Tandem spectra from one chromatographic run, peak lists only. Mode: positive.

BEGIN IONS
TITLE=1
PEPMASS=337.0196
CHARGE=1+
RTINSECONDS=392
83.0655 4
137.1486 3
141.0899 5
159.0833 23
163.0581 9
175.1349 6
179.1434 3
207.1669 3
209.9972 5
215.1866 4
227.1656 3
239.0369 15
249.1807 5
251.1502 2
255.1209 16
258.9072 2
261.2472 10
262.1684 4
266.1375 7
274.1516 2
277.0511 21
279.0078 16
281.2255 5
282.9206 4
288.1525 2
291.0026 14
294.1056 4
295.0786 16
296.0750 4
301.2457 9
304.1814 14
305.2145 3
307.1330 6
309.1085 3
319.0849 100
320.2079 4
END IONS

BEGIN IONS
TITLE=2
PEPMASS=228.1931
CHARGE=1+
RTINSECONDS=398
151.1748 3
175.1004 34
193.1071 81
210.1415 13
211.1001 100
END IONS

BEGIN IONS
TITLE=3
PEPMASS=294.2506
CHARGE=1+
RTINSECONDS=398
113.0697 3
142.0957 11
154.0955 100
195.1465 47
224.1728 40
277.0742 4
294.2506 95
END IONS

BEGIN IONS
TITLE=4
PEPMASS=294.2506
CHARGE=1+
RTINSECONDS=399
142.1102 3
154.0204 21
195.1843 9
224.1295 100
276.3418 17
277.2068 8
END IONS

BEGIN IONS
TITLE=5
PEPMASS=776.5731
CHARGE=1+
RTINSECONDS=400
183.9435 5
401.2650 3
443.2048 3
462.5079 5
588.9542 3
591.5845 100
592.2170 3
604.5453 2
613.1240 3
644.0480 4
671.6517 3
678.7330 3
686.5645 4
689.5701 9
697.8420 7
716.2017 4
732.1283 12
746.3131 9
747.1514 13
749.3008 4
754.9066 5
758.2633 21
759.7222 2
767.5909 8
768.3821 8
776.5641 10
END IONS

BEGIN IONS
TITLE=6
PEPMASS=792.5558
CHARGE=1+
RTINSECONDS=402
183.9785 3
314.1511 2
365.3361 4
415.3037 2
467.2650 2
477.3520 4
481.1392 2
590.2848 6
605.6396 13
606.8305 17
607.6481 100
608.2930 5
641.7161 3
651.6866 8
655.4824 7
687.2224 2
692.0781 7
694.6869 5
697.9496 15
699.1647 4
705.4486 15
707.6283 8
716.5742 5
729.3448 2
731.0515 2
748.1855 4
749.7695 5
750.8087 3
761.3628 19
774.5897 18
775.7678 6
785.0613 4
END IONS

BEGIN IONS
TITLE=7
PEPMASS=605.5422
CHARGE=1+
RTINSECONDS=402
91.0529 4
93.0686 19
95.0843 100
96.9066 3
97.0634 6
97.0999 42
107.0840 21
109.0997 59
111.1152 24
115.8806 5
121.0995 53
123.1148 25
135.1150 41
137.1306 9
138.0709 4
149.1303 18
151.1454 9
157.8029 5
167.1902 5
175.0805 4
191.1715 4
265.2487 8
277.0439 4
409.0842 5
409.8828 4
502.8260 4
516.6295 4
583.2998 5
605.5482 11
END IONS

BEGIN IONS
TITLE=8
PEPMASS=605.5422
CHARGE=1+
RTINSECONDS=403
163.1672 8
230.1064 15
249.2614 8
265.2991 61
267.3331 17
394.1135 12
419.6933 14
446.2898 11
463.0154 7
501.9919 12
507.7316 15
511.2679 11
517.3659 12
520.8916 9
531.4838 8
542.3819 7
543.8162 13
544.9685 53
546.1266 23
547.4172 44
560.9385 16
561.6765 9
565.0749 11
567.7626 8
570.3311 35
571.3365 15
571.9523 8
573.4785 9
574.2927 8
576.9360 8
578.0573 9
578.9423 12
586.8253 12
587.8262 100
588.7913 10
597.1480 7
END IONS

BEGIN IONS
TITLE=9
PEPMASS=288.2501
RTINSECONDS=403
106.0849 100
177.0650 5
178.0684 13
227.1972 30
270.2390 5
288.2496 49
END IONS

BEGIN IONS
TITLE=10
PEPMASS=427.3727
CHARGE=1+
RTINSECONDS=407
101.0584 52
106.8941 2
111.0426 100
129.0530 58
136.0601 6
147.0627 6
269.2071 5
295.2695 2
325.7616 2
END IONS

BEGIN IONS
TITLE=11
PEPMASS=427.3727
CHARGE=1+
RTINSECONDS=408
111.1036 3
128.9773 14
269.1537 100
287.2385 25
369.3298 2
409.2632 3
410.3164 6
END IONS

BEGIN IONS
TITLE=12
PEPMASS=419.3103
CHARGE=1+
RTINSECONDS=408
100.0744 8
112.8871 7
117.9446 7
149.0213 100
149.8705 7
176.8430 7
273.2362 8
313.2323 6
320.8489 9
363.2510 8
393.0908 10
404.0871 7
409.3307 9
END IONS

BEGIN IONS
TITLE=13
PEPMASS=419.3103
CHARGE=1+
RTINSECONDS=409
113.0507 3
127.0844 52
148.9490 18
206.9284 3
261.1573 4
265.3149 2
274.1720 9
275.0932 100
293.1063 44
329.8654 2
334.9113 3
345.0174 3
359.2907 7
361.2322 3
362.1786 2
374.1986 2
374.9102 2
378.8952 2
383.3300 4
384.3905 6
387.2550 2
389.3574 3
391.1620 4
392.1996 2
401.2253 19
402.2724 9
410.8130 4
END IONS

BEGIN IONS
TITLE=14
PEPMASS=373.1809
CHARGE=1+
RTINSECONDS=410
95.0842 2
101.0585 18
111.0426 67
129.0530 14
141.0891 3
169.0835 20
187.0939 100
227.1243 7
245.1341 2
373.1815 6
END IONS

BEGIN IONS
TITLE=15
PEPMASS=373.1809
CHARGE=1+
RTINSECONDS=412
110.9905 3
169.1381 7
187.0287 100
227.1087 33
245.1594 4
262.9460 2
313.1149 4
314.9971 3
355.1989 14
357.0525 19
END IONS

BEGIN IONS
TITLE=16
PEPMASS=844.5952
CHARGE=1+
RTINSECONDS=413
549.5129 4
562.1630 2
637.4125 2
659.6509 100
660.5105 7
661.2047 3
677.7776 3
684.9526 4
746.7002 7
756.3955 2
757.6226 17
758.9781 2
766.6154 2
770.5092 2
771.4614 2
775.6749 3
782.0183 3
806.2130 4
826.5298 16
827.3142 3
END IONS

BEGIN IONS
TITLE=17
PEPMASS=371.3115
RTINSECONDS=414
101.0585 29
105.0325 4
111.0427 75
116.9666 11
116.9972 2
128.9512 3
129.0530 82
133.0831 5
138.9914 5
147.0634 18
161.0291 3
165.9316 3
192.8950 4
195.0334 100
196.0351 3
228.0254 2
233.0952 3
266.9957 4
268.2599 51
268.9461 5
285.0060 22
310.9930 4
317.8766 2
321.0143 3
329.0028 11
355.0653 32
361.9530 6
END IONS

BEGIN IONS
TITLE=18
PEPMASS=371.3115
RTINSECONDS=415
111.1493 3
128.9516 21
147.0726 19
241.0747 28
259.1106 100
268.2781 10
311.1635 3
313.2795 11
329.0398 3
353.1256 14
354.9872 46
362.2940 2
END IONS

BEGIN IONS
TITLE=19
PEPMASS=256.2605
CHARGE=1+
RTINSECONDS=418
102.1129 3
105.1305 6
106.0226 3
116.0880 2
127.1557 4
131.0661 3
133.1171 6
137.1403 2
142.1664 2
157.1359 3
161.0000 5
165.1044 4
168.1064 4
168.8983 4
170.0790 5
172.0962 2
175.1305 3
183.1006 3
185.1500 2
191.9738 3
194.2419 2
196.1264 14
197.1773 11
200.1523 7
210.2467 4
212.0557 4
212.9409 7
214.0105 8
214.8619 2
220.1945 17
221.2805 16
224.0536 27
228.9114 5
238.1711 100
239.1443 50
240.0259 20
END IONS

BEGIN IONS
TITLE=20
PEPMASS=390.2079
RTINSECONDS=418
113.0585 10
119.0839 21
128.9516 12
150.0366 9
151.9380 7
181.0203 9
187.0940 28
211.0721 38
263.2112 9
337.1790 9
373.1805 100
END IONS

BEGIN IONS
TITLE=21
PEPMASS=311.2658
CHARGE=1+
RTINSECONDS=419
91.0532 2
98.0952 5
100.1108 26
149.1303 5
166.1567 18
184.1669 3
194.1511 100
212.1613 92
253.8864 4
294.2385 28
311.2650 27
END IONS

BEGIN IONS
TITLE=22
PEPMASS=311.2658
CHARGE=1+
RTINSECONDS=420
183.1702 2
194.1090 24
199.1343 2
211.1433 3
212.0887 23
233.1742 2
251.1122 4
252.3010 2
265.2078 2
275.2060 8
293.2076 22
294.3065 100
END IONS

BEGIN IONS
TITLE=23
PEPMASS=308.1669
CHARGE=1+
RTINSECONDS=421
224.9756 6
229.9211 7
238.0765 100
238.1517 4
239.9165 2
266.9853 14
267.9355 8
290.1697 6
290.2064 3
END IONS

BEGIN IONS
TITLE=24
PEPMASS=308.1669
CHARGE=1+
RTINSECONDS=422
117.0212 8
162.1675 4
164.0966 4
173.1689 2
179.1535 3
202.0051 3
208.0699 2
211.2476 3
219.0963 4
220.9685 5
226.1510 4
233.0143 10
234.2646 3
236.0455 3
238.0387 100
248.1776 11
250.2526 8
262.0935 4
263.0540 4
266.0962 3
266.9304 9
271.8692 3
276.1898 3
290.0846 28
290.9740 15
294.9846 2
END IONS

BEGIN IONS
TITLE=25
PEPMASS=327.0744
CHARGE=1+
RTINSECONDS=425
133.0623 5
175.0107 10
197.0600 3
207.1854 2
217.2212 3
221.1302 4
229.1171 3
250.9392 100
253.2403 6
267.0841 11
271.1832 3
283.0491 3
284.9894 4
291.2409 3
295.1232 4
299.2156 3
309.1935 14
310.0962 4
END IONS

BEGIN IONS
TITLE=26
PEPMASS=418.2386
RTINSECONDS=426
101.0584 5
111.0427 17
129.0530 25
147.0633 4
183.0990 18
201.1093 100
255.1555 7
311.1451 6
329.1551 16
401.2115 38
END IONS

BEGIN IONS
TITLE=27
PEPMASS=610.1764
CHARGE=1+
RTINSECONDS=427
149.0429 20
167.0524 2
221.0813 31
225.0402 2
239.0913 10
266.9951 4
268.9748 2
281.0470 17
285.0059 31
299.0577 17
326.9646 2
344.9717 3
355.0652 100
400.9787 12
415.0301 8
418.9880 5
END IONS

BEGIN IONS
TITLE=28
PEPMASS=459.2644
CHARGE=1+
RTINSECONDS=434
133.0357 5
178.1282 5
196.9581 4
284.7950 6
315.0594 4
329.1454 7
333.3101 12
343.1431 10
361.2178 10
367.0145 5
370.9600 8
371.9570 4
374.0165 31
374.8877 10
376.9867 4
380.4477 14
383.3654 5
385.1796 20
386.8726 6
395.3741 6
396.9335 5
399.1115 33
400.0340 7
401.2376 7
403.1601 29
410.8171 6
414.1064 10
415.0383 15
416.0070 8
418.0393 6
424.1282 16
427.2414 19
428.3712 7
437.3865 8
441.1842 100
442.3006 42
END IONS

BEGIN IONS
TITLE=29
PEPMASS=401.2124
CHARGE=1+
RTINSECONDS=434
101.0585 19
111.0427 57
129.0529 57
147.0631 8
183.0990 38
201.1092 100
255.1557 7
311.1450 2
345.1412 6
361.9580 3
END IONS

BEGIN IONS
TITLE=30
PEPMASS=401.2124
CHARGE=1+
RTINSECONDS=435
129.0365 8
183.1747 5
201.0854 82
202.9715 2
255.2001 6
256.0889 6
257.2169 2
273.2432 5
281.3102 4
301.2566 3
311.2198 20
329.1355 100
340.8028 8
341.8211 4
343.1848 5
345.2348 18
365.3192 3
383.1680 46
384.1289 4
392.7869 4
END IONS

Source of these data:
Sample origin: Homo sapiens
Instrument: LTQ Orbitrap Velos
Study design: Human Calu-3 lung cells were infected with pandemic H1N1 influenza virus (Cal04) or mock-infected, and lipids were profiled over a time course. Five biological replicates per condition and time point were collected.
Treatment: pandemic H1N1 influenza virus (Cal04)
Strain: Calu-3
Material: cultured lung cells, lipid extract
Time: 7 h
Extract: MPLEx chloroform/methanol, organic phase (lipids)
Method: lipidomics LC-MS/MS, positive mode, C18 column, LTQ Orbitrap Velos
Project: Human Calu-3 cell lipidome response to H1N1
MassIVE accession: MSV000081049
